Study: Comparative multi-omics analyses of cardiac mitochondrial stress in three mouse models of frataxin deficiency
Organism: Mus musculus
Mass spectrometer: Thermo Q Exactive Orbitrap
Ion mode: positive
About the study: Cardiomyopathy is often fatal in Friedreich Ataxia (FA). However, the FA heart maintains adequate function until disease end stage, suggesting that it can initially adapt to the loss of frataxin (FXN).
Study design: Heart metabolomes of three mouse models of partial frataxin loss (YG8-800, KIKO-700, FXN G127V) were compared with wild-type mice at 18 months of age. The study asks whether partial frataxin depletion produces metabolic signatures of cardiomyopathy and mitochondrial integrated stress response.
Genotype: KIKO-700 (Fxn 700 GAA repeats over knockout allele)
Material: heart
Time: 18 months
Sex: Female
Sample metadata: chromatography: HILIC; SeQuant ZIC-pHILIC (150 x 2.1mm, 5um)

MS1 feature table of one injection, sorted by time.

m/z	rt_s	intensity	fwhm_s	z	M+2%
237.054	744	2.8e4	8	-	-
204.123	745	1.9e5	5	-	-
630.072	745	1.2e5	14	1	-
393.018	745	6.6e4	6	-	-
163.116	745	4.7e4	8	-	-
166.052	745	4.7e4	37	-	-
405.010	745	4.3e4	13	-	-
132.082	745	4.0e4	38	-	-
124.024	745	2.8e4	26	-	-
185.021	745	2.7e4	18	-	-
315.159	745	2.7e4	15	-	-
335.074	746	1.9e5	14	-	-
205.155	746	9.9e4	8	-	-
469.050	746	6.0e4	11	-	-
122.077	746	5.4e4	23	-	-
589.096	746	4.5e4	8	-	-
114.062	746	4.3e4	103	-	-
798.066	746	3.2e4	8	-	-
956.137	747	5.7e4	9	-	-
593.089	747	5.5e4	8	-	-
484.277	749	7.3e4	14	-	-
795.115	749	7.0e4	10	-	-
490.995	749	6.2e4	13	-	-
250.092	749	4.0e4	24	-	-
190.049	749	2.8e4	23	-	-
719.084	750	1.2e5	9	1	-
776.084	750	1.1e5	11	1	-
188.056	750	6.9e4	10	-	-
521.068	750	5.4e4	11	-	-
605.137	750	4.9e4	11	-	-
706.067	750	4.8e4	8	-	-
696.118	750	4.0e4	9	-	-
469.014	750	3.8e4	5	-	-
144.066	751	2.5e5	11	-	-
490.074	751	1.9e5	10	1	-
168.066	751	1.5e5	11	-	-
579.074	751	1.1e5	10	-	-
233.067	751	5.8e4	14	-	-
178.072	751	5.8e4	14	-	-
601.056	751	5.0e4	9	-	-
387.010	751	4.0e4	13	-	-
248.088	751	3.9e4	18	-	-
160.061	751	3.7e4	46	-	-
512.056	751	3.0e4	11	-	-
248.078	751	2.9e4	9	-	-
154.072	751	2.9e4	9	-	-
344.086	751	2.8e4	9	-	-
212.087	751	2.8e4	5	-	-
214.099	751	2.7e4	30	-	-
146.045	751	2.7e4	6	-	-
119.035	751	2.6e4	7	-	-
487.117	752	3.0e5	13	1	8
447.032	752	2.5e5	10	1	-
218.077	752	6.6e4	10	-	-
226.038	752	5.7e4	10	-	-
346.041	752	5.5e4	23	-	-
233.042	752	4.3e4	11	-	-
242.079	752	3.7e4	13	-	-
157.061	752	3.1e4	35	-	-
231.027	754	3.4e5	13	-	-
202.108	754	2.4e5	11	1	-
248.053	754	2.1e5	13	-	-
666.930	754	1.2e5	10	-	-
97.028	754	1.1e5	14	-	-
221.077	754	7.5e4	11	-	-
247.048	754	4.6e4	23	-	-
322.066	754	3.8e4	9	-	-
409.942	754	3.7e4	15	-	-
613.160	754	3.0e4	13	-	-
144.982	755	3.1e5	40	-	-
191.066	755	2.8e5	13	-	-
146.980	755	1.5e5	33	-	-
586.965	755	3.9e4	10	-	-
688.913	755	3.9e4	10	-	-
116.034	755	2.9e4	23	-	-
200.092	755	2.8e4	209	-	-
140.011	756	3.0e5	15	-	-
230.043	756	5.4e4	13	-	-
459.903	756	3.9e4	14	-	-
350.075	756	3.3e4	16	-	-
605.896	756	2.7e4	9	-	-
253.008	757	2.9e5	16	-	-
433.887	757	2.5e5	16	-	-
336.894	757	2.3e5	18	-	-
98.984	757	1.8e5	15	-	-
213.016	757	1.8e5	13	-	-
357.934	757	1.1e5	41	-	-
192.033	757	7.9e4	14	-	-
392.915	757	5.3e4	14	-	-
294.938	757	4.8e4	13	-	-
311.964	757	4.5e4	13	-	-
227.100	757	4.4e4	14	-	-
507.919	757	4.3e4	15	-	-
254.042	757	4.2e4	11	-	-
213.988	757	3.1e4	13	-	-
490.892	757	2.9e4	10	-	-
256.928	757	2.8e4	6	-	-
178.036	757	2.6e4	297	-	-
116.011	759	1.6e5	15	-	-
196.961	759	1.4e5	15	-	-
400.901	759	8.0e4	13	-	-
123.044	759	3.4e4	10	-	-
161.993	760	3.5e4	20	-	-
414.884	761	1.8e5	35	1	-
239.139	761	1.6e5	36	-	-
373.912	761	1.3e5	48	-	-
353.921	761	8.4e4	18	-	-
260.053	761	5.8e4	17	-	-
180.087	761	2.8e4	22	-	-
263.053	762	1.4e5	15	-	-
206.066	762	6.4e4	24	-	-
145.050	762	2.8e4	11	-	-
109.029	764	8.7e4	13	-	-
120.966	764	4.1e4	24	-	-
278.064	765	1.3e5	21	-	-
130.098	765	7.3e4	81	-	-
218.943	765	5.2e4	23	-	-
414.897	765	4.6e4	22	-	-
207.006	765	4.2e4	15	-	-
285.035	766	5.2e4	13	-	-
122.078	766	3.2e4	14	-	-
193.002	766	3.1e4	298	-	-
243.027	768	3.1e5	21	-	-
430.862	768	1.4e5	35	-	-
460.824	768	1.1e5	22	-	-
195.003	768	6.5e4	32	-	-
528.839	768	5.3e4	28	-	-
366.081	768	2.9e4	12	-	-
283.019	769	3.6e5	18	1	-
262.140	769	1.6e5	14	-	-
358.876	769	8.1e4	34	-	-
218.102	769	7.7e4	359	-	-
313.112	769	4.4e4	12	-	-
225.016	769	2.7e4	17	-	-
290.146	770	4.9e4	16	-	-
305.001	770	3.8e4	18	-	-
402.978	770	3.7e4	17	-	-
188.092	770	2.8e4	322	-	-
163.116	770	2.6e4	16	-	-
261.037	773	2.8e5	17	1	-
130.123	773	3.1e4	296	-	-
416.873	774	2.0e5	30	-	-
631.150	774	8.0e4	14	-	-
436.866	774	6.5e4	34	-	-
436.880	774	3.4e4	27	-	-
308.074	774	2.7e4	8	-	-
197.092	774	2.7e4	315	-	-
218.154	774	2.7e4	22	-	-
338.902	775	6.3e4	30	-	-
438.855	775	6.0e4	30	-	-
237.016	775	4.3e4	14	-	-
114.063	775	3.3e4	9	-	-
313.030	777	1.1e5	13	-	-
273.037	777	1.0e5	14	-	-
219.005	777	7.6e4	16	-	-
452.844	777	6.0e4	38	-	-
275.935	777	3.0e4	70	-	-
240.925	778	1.8e5	34	-	-
221.150	778	3.9e4	17	-	-
266.160	778	3.1e4	36	-	-
243.074	779	4.1e4	42	-	-
379.916	781	4.6e4	35	-	-
74.071	781	3.1e4	64	-	-
427.096	782	2.5e5	13	1	8
183.975	782	1.4e5	68	-	-
330.073	782	7.4e4	36	-	-
449.078	782	6.3e4	13	-	-
380.858	782	6.0e4	26	-	-
458.847	782	3.3e4	30	-	-
550.822	782	2.9e4	24	-	-
458.862	783	3.2e4	26	-	-
166.050	785	1.1e5	70	-	-
151.626	785	4.4e4	18	-	-
148.004	785	3.0e4	34	-	-
460.838	786	6.0e4	26	-	-
395.894	786	4.1e4	27	-	-
158.922	786	3.3e4	64	-	-
302.064	786	2.9e4	35	-	-
262.907	787	2.0e5	30	-	-
688.139	787	7.0e4	13	1	-
360.884	787	5.6e4	27	-	-
382.866	787	4.9e4	23	-	-
316.961	789	8.1e4	79	-	-
300.984	789	5.9e4	75	-	-
301.152	790	3.6e5	18	1	-
103.087	790	1.3e5	293	-	-
160.076	790	7.9e4	102	-	-
229.046	790	2.7e4	10	-	-
190.098	791	5.8e4	73	-	-
178.993	792	8.8e4	17	-	-
177.102	794	4.8e4	74	-	-
311.979	794	4.4e4	17	-	-
204.154	795	1.4e5	19	-	-
506.007	795	9.7e4	16	-	-
296.002	795	3.9e4	15	-	-
375.224	795	2.9e4	14	-	-
749.106	795	2.9e4	9	-	-
603.985	795	2.6e4	10	-	-
214.029	795	2.6e4	14	-	-
617.101	796	7.4e4	18	-	-
